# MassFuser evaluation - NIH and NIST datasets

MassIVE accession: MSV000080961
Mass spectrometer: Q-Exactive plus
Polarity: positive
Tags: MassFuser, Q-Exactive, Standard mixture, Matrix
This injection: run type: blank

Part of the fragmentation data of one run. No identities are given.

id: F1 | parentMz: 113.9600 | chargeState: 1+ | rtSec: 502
peak peak_mz Abund
1 55.9349 10
2 62.0243 4
3 69.0703 2
4 71.0294 100
5 71.9296 4
6 72.0813 4
7 72.9374 35
8 80.0347 18
9 90.0007 10
10 90.9477 15
11 91.0010 17
12 96.0808 13
13 100.0061 4
14 100.0244 4
15 108.9583 3
16 113.9639 4
$$$$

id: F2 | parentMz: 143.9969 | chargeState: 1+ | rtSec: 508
peak peak_mz Abund
1 56.9653 11
2 59.0608 3
3 62.9295 6
4 70.0129 17
5 79.0181 100
6 81.0144 2
7 84.9598 96
8 85.0398 12
9 88.0233 44
10 97.0077 4
11 102.9703 20
12 103.9557 3
13 116.0020 2
14 116.9719 9
15 120.0235 5
16 120.9808 7
17 121.9662 37
18 122.0193 57
$$$$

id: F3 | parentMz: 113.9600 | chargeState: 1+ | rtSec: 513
peak peak_mz Abund
1 55.9349 10
2 62.0243 3
3 71.0294 100
4 71.9297 4
5 72.0811 3
6 72.9374 30
7 79.0544 3
8 80.0346 17
9 90.0006 9
10 90.9477 10
11 91.0009 17
12 96.0808 9
13 99.0061 6
14 100.0059 4
$$$$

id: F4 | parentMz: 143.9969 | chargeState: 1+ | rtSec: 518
peak peak_mz Abund
1 56.9653 11
2 59.0608 3
3 62.9294 4
4 70.0129 17
5 79.0181 100
6 80.0161 2
7 81.0145 3
8 84.9598 95
9 85.0398 11
10 88.0232 47
11 97.0078 4
12 102.9703 20
13 103.9556 3
14 116.9719 8
15 120.0236 6
16 120.9807 6
17 121.9662 38
18 122.0193 56
$$$$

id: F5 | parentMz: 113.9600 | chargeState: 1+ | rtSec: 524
peak peak_mz Abund
1 55.9350 10
2 62.0243 5
3 71.0294 100
4 71.9297 4
5 72.9374 29
6 79.0543 3
7 80.0346 22
8 90.0010 9
9 90.9479 13
10 91.0009 12
11 96.0809 10
12 99.0060 11
13 100.0062 5
14 100.0246 2
15 113.9638 4
$$$$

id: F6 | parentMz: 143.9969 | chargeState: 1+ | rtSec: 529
peak peak_mz Abund
1 56.9653 11
2 59.0609 4
3 62.9295 5
4 70.0129 18
5 79.0181 100
6 84.9599 80
7 85.0398 9
8 88.0233 49
9 90.0196 3
10 97.0077 4
11 102.9703 17
12 103.9556 4
13 116.9719 6
14 120.0236 4
15 120.9810 6
16 121.9662 34
17 122.0193 47
18 134.0130 2
$$$$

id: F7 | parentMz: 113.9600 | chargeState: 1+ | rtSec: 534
peak peak_mz Abund
1 55.9349 9
2 62.0243 4
3 69.0704 4
4 71.0294 100
5 71.9297 4
6 72.0811 2
7 72.9374 34
8 73.0763 2
9 80.0346 20
10 90.0008 13
11 90.9478 14
12 91.0010 24
13 96.0808 13
14 99.0060 7
15 100.0059 2
16 113.9638 4
$$$$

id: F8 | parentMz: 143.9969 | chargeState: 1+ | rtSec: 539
peak peak_mz Abund
1 56.9653 12
2 59.0609 3
3 62.9295 4
4 70.0129 17
5 79.0181 100
6 81.0145 3
7 84.9599 65
8 85.0398 8
9 88.0233 49
10 97.0075 3
11 97.0283 2
12 102.9703 13
13 103.9556 3
14 116.9721 6
15 120.0234 3
16 120.9808 4
17 121.9662 29
18 122.0193 36
$$$$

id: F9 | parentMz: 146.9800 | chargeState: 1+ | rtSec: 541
peak peak_mz Abund
1 64.9276 15
2 84.9599 15
3 88.9526 8
4 97.0080 3
5 105.9540 11
6 118.9677 3
7 122.0193 12
8 123.9645 100
9 124.0150 64
10 142.0257 8
11 146.9812 3
$$$$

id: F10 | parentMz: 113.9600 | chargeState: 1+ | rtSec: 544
peak peak_mz Abund
1 55.9349 9
2 62.0242 4
3 71.0294 100
4 71.9296 4
5 72.9374 27
6 80.0347 17
7 90.0008 13
8 90.9477 12
9 91.0008 14
10 96.0808 8
11 99.0061 5
12 100.0244 3
13 113.9637 3
$$$$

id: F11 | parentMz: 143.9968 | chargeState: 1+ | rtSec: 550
peak peak_mz Abund
1 56.9653 10
2 59.0609 2
3 62.9295 3
4 70.0129 19
5 79.0181 100
6 81.0145 4
7 84.9598 57
8 85.0397 7
9 88.0233 48
10 97.0077 3
11 97.0284 2
12 102.9703 11
13 103.9554 3
14 116.9720 5
15 120.0238 3
16 120.9807 4
17 121.9662 23
18 122.0193 31
$$$$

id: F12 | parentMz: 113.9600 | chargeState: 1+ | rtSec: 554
peak peak_mz Abund
1 55.9349 7
2 62.0242 4
3 71.0295 100
4 71.9297 3
5 72.0811 3
6 72.9375 27
7 79.0544 4
8 80.0347 17
9 90.0008 11
10 90.9477 12
11 91.0011 17
12 96.0809 10
13 99.0060 6
14 100.0060 4
15 100.0243 3
$$$$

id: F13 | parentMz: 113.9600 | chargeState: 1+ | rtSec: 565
peak peak_mz Abund
1 55.9350 10
2 62.0242 5
3 69.0703 4
4 71.0295 100
5 71.9297 7
6 72.0813 4
7 72.9375 26
8 79.0544 3
9 80.0346 23
10 90.0009 12
11 90.9479 13
12 91.0010 23
13 96.0807 13
14 99.0061 7
15 100.0061 4
16 100.0245 2
17 113.9640 5
$$$$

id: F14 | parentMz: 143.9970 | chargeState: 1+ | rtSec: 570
peak peak_mz Abund
1 56.9653 12
2 59.0609 3
3 62.9295 5
4 70.0129 18
5 79.0181 100
6 81.0145 2
7 84.9599 76
8 85.0398 11
9 88.0233 53
10 97.0078 3
11 102.9703 15
12 103.9557 3
13 116.9721 8
14 117.9799 2
15 120.0239 4
16 120.9810 6
17 121.9662 37
18 122.0193 45
$$$$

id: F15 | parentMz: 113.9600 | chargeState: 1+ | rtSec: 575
peak peak_mz Abund
1 55.9350 9
2 62.0244 5
3 71.0295 100
4 71.9297 5
5 72.9375 29
6 80.0346 21
7 90.0009 14
8 90.9479 10
9 91.0010 23
10 96.0809 12
11 99.0061 7
12 100.0061 6
13 100.0245 4
$$$$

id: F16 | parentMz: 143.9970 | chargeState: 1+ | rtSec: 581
peak peak_mz Abund
1 56.9653 10
2 59.0610 3
3 62.9295 4
4 70.0129 18
5 79.0181 100
6 81.0145 3
7 84.9599 67
8 85.0398 11
9 88.0233 51
10 97.0078 3
11 102.9705 14
12 103.9560 3
13 116.9720 7
14 120.0238 3
15 120.9808 5
16 121.9663 35
17 122.0194 40
18 134.0128 3
$$$$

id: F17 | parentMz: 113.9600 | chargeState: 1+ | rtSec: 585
peak peak_mz Abund
1 55.9349 8
2 62.0244 5
3 71.0295 100
4 71.9298 4
5 72.9375 28
6 79.0545 4
7 80.0347 20
8 90.0009 10
9 90.9477 12
10 91.0011 18
11 96.0809 11
12 99.0063 10
13 100.0059 4
14 100.0245 3
$$$$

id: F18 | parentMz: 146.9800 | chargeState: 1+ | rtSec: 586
peak peak_mz Abund
1 64.9277 17
2 84.9599 11
3 88.9528 6
4 97.0076 3
5 105.9540 14
6 122.0193 9
7 122.9701 2
8 123.9646 100
9 124.0151 60
10 142.0259 7
11 146.9809 3
$$$$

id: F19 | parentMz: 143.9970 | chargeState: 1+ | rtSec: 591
peak peak_mz Abund
1 56.9653 11
2 59.0609 4
3 62.9295 5
4 70.0129 18
5 79.0181 100
6 81.0143 3
7 84.9599 76
8 85.0398 12
9 88.0233 49
10 97.0285 3
11 102.9703 16
12 103.9558 4
13 116.9721 9
14 117.9801 3
15 120.0238 3
16 120.9808 5
17 121.9663 37
18 122.0194 40
$$$$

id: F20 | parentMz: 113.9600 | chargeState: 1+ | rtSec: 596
peak peak_mz Abund
1 55.9350 6
2 62.0243 4
3 69.0703 2
4 71.0295 100
5 71.9297 5
6 72.0813 2
7 72.9375 25
8 79.0545 4
9 80.0347 22
10 90.0010 17
11 90.9479 9
12 91.0010 20
13 96.0808 11
14 99.0061 10
15 100.0060 5
16 100.0245 4
$$$$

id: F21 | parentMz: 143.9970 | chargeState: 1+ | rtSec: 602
peak peak_mz Abund
1 56.9653 9
2 59.0610 2
3 62.9295 3
4 70.0129 18
5 79.0181 100
6 81.0146 2
7 84.9599 50
8 85.0399 8
9 88.0233 46
10 97.0079 2
11 97.0284 2
12 102.9704 10
13 103.9557 3
14 116.9720 6
15 120.0240 2
16 120.9808 4
17 121.9663 26
18 122.0193 23
$$$$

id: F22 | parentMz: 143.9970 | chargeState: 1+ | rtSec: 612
peak peak_mz Abund
1 56.9653 11
2 59.0610 4
3 62.9296 7
4 70.0130 20
5 79.0182 100
6 81.0146 3
7 84.9599 72
8 85.0399 13
9 88.0233 43
10 97.0079 3
11 102.9703 14
12 103.9557 4
13 116.9720 9
14 117.9799 3
15 120.0235 3
16 120.9808 5
17 121.9663 39
18 122.0194 38
$$$$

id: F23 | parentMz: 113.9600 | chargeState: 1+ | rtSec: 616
peak peak_mz Abund
1 55.9349 8
2 62.0243 5
3 71.0295 100
4 71.9296 5
5 72.9375 23
6 79.0545 4
7 80.0347 17
8 90.0008 10
9 90.9478 9
10 91.0011 18
11 96.0809 7
12 99.0059 8
13 100.0061 4
14 100.0244 3
$$$$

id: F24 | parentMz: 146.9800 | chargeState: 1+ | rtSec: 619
peak peak_mz Abund
1 64.9276 15
2 84.9598 13
3 88.9528 6
4 92.0183 2
5 97.0080 3
6 104.0458 2
7 105.9541 10
8 118.9673 6
9 119.9754 2
10 122.0193 8
11 123.9645 100
12 124.0151 57
13 142.0256 6
14 146.9809 6
$$$$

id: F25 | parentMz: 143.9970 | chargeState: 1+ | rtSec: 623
peak peak_mz Abund
1 56.9653 11
2 59.0609 3
3 62.9295 5
4 70.0129 19
5 79.0182 100
6 81.0146 3
7 84.9599 61
8 85.0399 11
9 88.0233 49
10 102.9704 12
11 103.9558 4
12 116.9720 7
13 117.9802 2
14 120.0238 3
15 120.9811 4
16 121.9663 36
17 122.0194 32
$$$$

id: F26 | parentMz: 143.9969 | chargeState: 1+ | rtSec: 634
peak peak_mz Abund
1 56.9653 9
2 59.0609 5
3 62.9294 6
4 70.0129 19
5 79.0181 100
6 81.0145 3
7 84.9598 81
8 85.0398 14
9 88.0233 46
10 97.0078 3
11 97.0284 4
12 102.9703 15
13 103.9557 5
14 116.9720 10
15 117.9799 4
16 120.9808 5
17 121.9662 48
18 122.0193 41
$$$$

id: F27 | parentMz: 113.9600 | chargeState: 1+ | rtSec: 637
peak peak_mz Abund
1 55.9349 8
2 62.0243 3
3 71.0295 100
4 71.9296 5
5 72.9374 22
6 80.0346 17
7 81.9961 3
8 90.0008 15
9 90.9478 9
10 91.0010 19
11 96.0809 7
12 99.0061 11
13 100.0060 5
14 100.0244 4
$$$$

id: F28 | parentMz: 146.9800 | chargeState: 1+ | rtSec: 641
peak peak_mz Abund
1 64.9276 19
2 84.9600 12
3 88.9529 3
4 105.9539 9
5 118.9677 2
6 122.0194 5
7 123.9645 100
8 124.0149 44
9 142.0251 2
10 146.9812 2
$$$$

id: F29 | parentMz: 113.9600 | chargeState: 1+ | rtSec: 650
peak peak_mz Abund
1 55.9349 10
2 62.0243 4
3 71.0295 100
4 71.9298 7
5 72.0812 3
6 72.9375 20
7 79.0546 2
8 80.0346 14
9 90.0009 17
10 90.9479 10
11 91.0010 19
12 92.0000 3
13 96.0809 7
14 99.0061 11
15 100.0062 3
16 113.9640 3
$$$$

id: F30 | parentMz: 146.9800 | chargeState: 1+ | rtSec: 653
peak peak_mz Abund
1 64.9277 15
2 84.9599 11
3 88.9528 5
4 97.0079 2
5 105.9541 12
6 118.9677 5
7 122.0193 5
8 123.9645 100
9 124.0151 53
10 142.0262 2
11 146.9811 3
$$$$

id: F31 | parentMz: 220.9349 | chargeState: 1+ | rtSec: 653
peak peak_mz Abund
1 51.0388 3
2 57.0704 50
3 67.9941 3
4 81.9366 4
5 90.9768 100
6 105.9412 3
7 106.8953 3
8 112.9287 4
9 137.0600 5
10 165.0909 13
11 174.9856 6
12 191.9683 4
13 198.0021 6
$$$$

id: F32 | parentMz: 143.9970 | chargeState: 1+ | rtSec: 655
peak peak_mz Abund
1 56.9653 11
2 59.0608 4
3 62.9295 6
4 70.0129 18
5 79.0181 100
6 81.0146 3
7 84.9599 59
8 85.0398 13
9 88.0233 50
10 97.0285 2
11 102.9704 11
12 103.9555 3
13 116.9720 8
14 117.9801 3
15 120.9811 4
16 121.9663 39
17 122.0193 30
$$$$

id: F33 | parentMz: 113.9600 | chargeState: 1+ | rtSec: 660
peak peak_mz Abund
1 55.9349 5
2 62.0243 4
3 71.0294 100
4 71.9296 5
5 72.9375 21
6 73.0764 2
7 79.0544 4
8 80.0346 22
9 90.0008 14
10 90.9478 9
11 91.0010 23
12 91.9997 5
13 96.0806 7
14 99.0063 10
15 100.0060 6
16 100.0244 4
$$$$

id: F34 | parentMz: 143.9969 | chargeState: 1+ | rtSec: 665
peak peak_mz Abund
1 56.9653 10
2 59.0608 3
3 62.9295 5
4 70.0129 20
5 79.0181 100
6 81.0145 3
7 84.9598 49
8 85.0398 12
9 88.0232 50
10 102.9703 9
11 103.9556 3
12 116.9719 6
13 117.9800 2
14 120.9808 3
15 121.9662 37
16 122.0194 24
$$$$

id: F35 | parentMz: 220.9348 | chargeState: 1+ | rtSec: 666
peak peak_mz Abund
1 57.0704 37
2 90.9767 100
3 160.1674 3
4 161.0603 4
5 165.0917 6
6 174.9851 11
$$$$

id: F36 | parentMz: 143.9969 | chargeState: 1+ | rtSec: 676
peak peak_mz Abund
1 56.9653 9
2 59.0609 4
3 62.9294 6
4 70.0129 18
5 79.0181 100
6 81.0145 3
7 84.9598 58
8 85.0398 13
9 88.0233 45
10 97.0284 2
11 102.9703 13
12 103.9557 4
13 116.9719 10
14 117.9800 2
15 120.0239 2
16 120.9809 3
17 121.9663 44
18 122.0193 27
$$$$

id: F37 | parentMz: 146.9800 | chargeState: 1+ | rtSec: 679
peak peak_mz Abund
1 64.9276 16
2 83.0133 2
3 84.9599 8
4 88.9529 4
5 90.9479 2
6 102.9709 2
7 105.9535 10
8 118.9678 2
9 122.0198 5
10 123.9644 100
11 124.0150 31
12 142.0258 5
13 146.9814 5
$$$$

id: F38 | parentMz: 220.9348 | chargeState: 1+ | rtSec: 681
peak peak_mz Abund
1 54.9894 3
2 56.0467 3
3 57.0707 17
4 90.9767 100
5 119.9909 4
6 174.9850 13
$$$$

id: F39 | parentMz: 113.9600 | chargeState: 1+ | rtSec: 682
peak peak_mz Abund
1 55.9349 7
2 62.0242 4
3 71.0294 100
4 71.9297 6
5 72.9374 21
6 79.0546 3
7 80.0346 20
8 90.0007 18
9 90.9477 7
10 91.0009 19
11 91.9997 4
12 96.0809 4
13 99.0061 10
14 100.0060 5
15 100.0244 4
16 113.9637 4
$$$$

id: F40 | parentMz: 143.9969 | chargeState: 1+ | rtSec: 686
peak peak_mz Abund
1 56.9653 12
2 59.0609 4
3 62.9294 6
4 70.0129 19
5 79.0181 100
6 81.0145 3
7 84.9599 50
8 85.0398 13
9 88.0233 50
10 102.9703 9
11 103.9555 4
12 116.9720 8
13 117.9800 2
14 120.9809 3
15 121.9662 44
16 122.0193 26
$$$$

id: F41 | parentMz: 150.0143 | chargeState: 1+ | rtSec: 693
peak peak_mz Abund
1 67.9353 55
2 72.9376 23
3 91.0544 13
4 100.0245 48
5 105.0035 25
6 105.9630 19
7 107.9505 11
8 113.9639 22
9 118.0353 12
10 122.0191 56
11 125.9615 13
12 126.9722 61
13 128.0195 100
14 130.9669 12
15 131.9746 22
16 140.9515 30
17 144.9829 34
18 150.0145 49
$$$$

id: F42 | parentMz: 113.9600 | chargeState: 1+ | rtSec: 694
peak peak_mz Abund
1 55.9349 8
2 62.0242 6
3 69.0702 2
4 71.0294 100
5 71.9296 8
6 72.9374 20
7 80.0346 21
8 90.0007 22
9 90.9477 10
10 91.0009 26
11 96.0807 6
12 99.0062 12
13 100.0059 7
14 100.0243 6
$$$$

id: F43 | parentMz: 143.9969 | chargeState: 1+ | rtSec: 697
peak peak_mz Abund
1 56.9653 11
2 59.0608 3
3 62.9295 6
4 70.0129 18
5 79.0181 100
6 80.0161 3
7 81.0145 2
8 84.9598 47
9 85.0398 11
10 88.0233 48
11 102.9703 10
12 103.9556 5
13 116.9719 8
14 117.9798 3
15 120.9810 4
16 121.9662 41
17 122.0193 20
$$$$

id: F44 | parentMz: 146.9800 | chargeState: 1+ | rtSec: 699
peak peak_mz Abund
1 64.9276 17
2 83.0131 2
3 84.9597 8
4 88.9526 3
5 105.9540 9
6 118.9674 5
7 122.0191 4
8 123.9645 100
9 124.0150 37
10 142.0258 3
11 146.9808 4
$$$$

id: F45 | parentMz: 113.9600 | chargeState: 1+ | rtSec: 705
peak peak_mz Abund
1 55.9349 6
2 62.0243 5
3 71.0294 100
4 71.9296 5
5 72.0811 2
6 72.9374 19
7 73.0764 4
8 80.0346 22
9 81.9959 2
10 90.0008 20
11 90.9477 8
12 91.0009 22
13 91.9996 5
14 96.0808 6
15 99.0062 10
16 100.0060 7
$$$$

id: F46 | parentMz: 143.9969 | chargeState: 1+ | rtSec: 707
peak peak_mz Abund
1 56.9653 11
2 59.0609 4
3 62.9295 7
4 70.0129 20
5 79.0181 100
6 81.0147 2
7 84.9598 50
8 85.0398 14
9 88.0232 49
10 97.0283 2
11 102.9703 10
12 103.9557 6
13 116.9720 9
14 117.9799 2
15 120.9807 3
16 121.9662 44
17 122.0193 23
18 134.0127 2
$$$$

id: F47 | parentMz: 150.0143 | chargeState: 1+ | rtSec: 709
peak peak_mz Abund
1 67.9352 78
2 72.9374 14
3 91.0543 12
4 99.0034 12
5 100.0245 75
6 105.0033 22
7 105.9628 13
8 113.9637 40
9 118.0347 13
10 122.0194 64
11 125.9611 13
12 126.9722 62
13 128.0193 100
14 130.9663 31
15 131.9740 31
16 140.9514 28
17 144.9822 18
18 150.0145 57
$$$$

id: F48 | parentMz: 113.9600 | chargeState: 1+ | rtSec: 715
peak peak_mz Abund
1 55.9349 6
2 62.0243 4
3 69.0704 4
4 71.0294 100
5 71.9296 5
6 72.9374 20
7 79.0545 4
8 80.0346 20
9 90.0007 19
10 90.9478 10
11 91.0009 27
12 91.9995 2
13 96.0810 4
14 99.0060 12
15 100.0058 6
16 100.0243 4
$$$$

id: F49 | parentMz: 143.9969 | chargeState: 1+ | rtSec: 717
peak peak_mz Abund
1 56.9653 11
2 59.0609 3
3 62.9295 7
4 70.0129 20
5 79.0181 100
6 81.0145 3
7 84.9599 46
8 85.0398 15
9 88.0233 50
10 102.9704 10
11 103.9556 5
12 116.9720 9
13 117.9799 3
14 120.9809 3
15 121.9663 48
16 122.0194 20
$$$$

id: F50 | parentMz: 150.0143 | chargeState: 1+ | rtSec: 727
peak peak_mz Abund
1 67.9352 64
2 91.0544 13
3 99.0031 9
4 100.0246 50
5 105.0034 23
6 109.0763 10
7 113.9639 24
8 118.0344 9
9 122.0195 54
10 125.9612 23
11 126.9721 44
12 128.0194 100
13 130.9664 9
14 131.9744 25
15 140.9515 41
16 144.9830 30
17 146.0300 22
18 150.0148 45
$$$$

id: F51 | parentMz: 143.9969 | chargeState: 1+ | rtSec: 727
peak peak_mz Abund
1 56.9653 8
2 59.0608 3
3 62.9295 6
4 70.0129 16
5 79.0181 100
6 81.0144 3
7 84.9599 38
8 85.0398 9
9 88.0233 46
10 97.0285 2
11 102.9704 8
12 103.9559 4
13 116.9720 7
14 120.9807 2
15 121.9663 39
16 122.0194 17
$$$$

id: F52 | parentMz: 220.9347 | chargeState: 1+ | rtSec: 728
peak peak_mz Abund
1 57.0704 13
2 58.0659 3
3 90.9767 100
4 104.8500 3
5 138.9594 4
$$$$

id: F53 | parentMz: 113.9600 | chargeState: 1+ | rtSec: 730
peak peak_mz Abund
1 55.9349 6
2 71.0294 100
3 71.9297 8
4 72.0812 3
5 72.9374 21
6 80.0346 18
7 81.9958 3
8 90.0008 20
9 90.9476 10
10 91.0010 19
11 91.9996 4
12 96.0808 5
13 99.0061 13
14 100.0059 8
15 113.9636 3
$$$$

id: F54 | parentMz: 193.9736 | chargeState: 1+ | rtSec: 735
peak peak_mz Abund
1 58.0656 35
2 58.9610 2
3 107.0492 5
4 135.0442 100
$$$$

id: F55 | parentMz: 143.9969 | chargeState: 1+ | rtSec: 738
peak peak_mz Abund
1 56.9653 10
2 59.0609 4
3 62.9295 6
4 70.0129 19
5 79.0181 100
6 81.0146 3
7 84.9598 39
8 85.0398 13
9 88.0233 45
10 102.9702 8
11 103.9556 4
12 116.9720 8
13 117.9799 2
14 120.9808 3
15 121.9662 47
16 122.0193 17
$$$$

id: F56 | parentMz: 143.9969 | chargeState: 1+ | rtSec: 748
peak peak_mz Abund
1 56.9653 10
2 59.0609 4
3 62.9295 7
4 70.0129 17
5 79.0181 100
6 81.0145 2
7 84.9598 39
8 85.0398 13
9 88.0233 51
10 102.9703 8
11 103.9558 5
12 116.9720 8
13 117.9804 2
14 120.9811 2
15 121.9662 48
16 122.0194 14
$$$$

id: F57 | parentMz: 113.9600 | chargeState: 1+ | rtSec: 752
peak peak_mz Abund
1 55.9349 8
2 62.0243 5
3 71.0294 100
4 71.9297 5
5 72.9374 22
6 80.0346 19
7 81.9960 2
8 90.0007 17
9 90.9477 9
10 91.0009 22
11 91.9996 3
12 96.0811 6
13 99.0061 11
14 100.0061 7
15 100.0244 5
$$$$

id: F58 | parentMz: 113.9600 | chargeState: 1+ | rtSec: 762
peak peak_mz Abund
1 55.9348 6
2 71.0294 100
3 71.9296 5
4 72.0811 3
5 72.9374 18
6 80.0346 17
7 90.0008 14
8 90.9478 8
9 91.0009 21
10 96.0807 5
11 99.0061 12
12 100.0059 6
13 100.0244 4
14 113.9639 3
$$$$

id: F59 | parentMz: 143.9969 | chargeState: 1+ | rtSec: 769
peak peak_mz Abund
1 56.9653 9
2 59.0608 3
3 62.9295 8
4 70.0129 17
5 79.0181 100
6 81.0144 3
7 84.9598 34
8 85.0397 12
9 88.0232 50
10 102.9703 6
11 103.9556 5
12 116.9720 8
13 117.9797 2
14 120.9810 2
15 121.9662 48
16 122.0193 13
$$$$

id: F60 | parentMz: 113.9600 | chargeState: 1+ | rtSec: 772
peak peak_mz Abund
1 55.9349 6
2 62.0241 4
3 71.0294 100
4 71.9296 6
5 72.9374 22
6 79.0543 4
7 80.0346 21
8 90.0009 21
9 90.9479 9
10 91.0008 23
11 91.9994 4
12 96.0809 4
13 99.0061 12
14 100.0061 7
15 100.0245 4
16 113.9640 3
$$$$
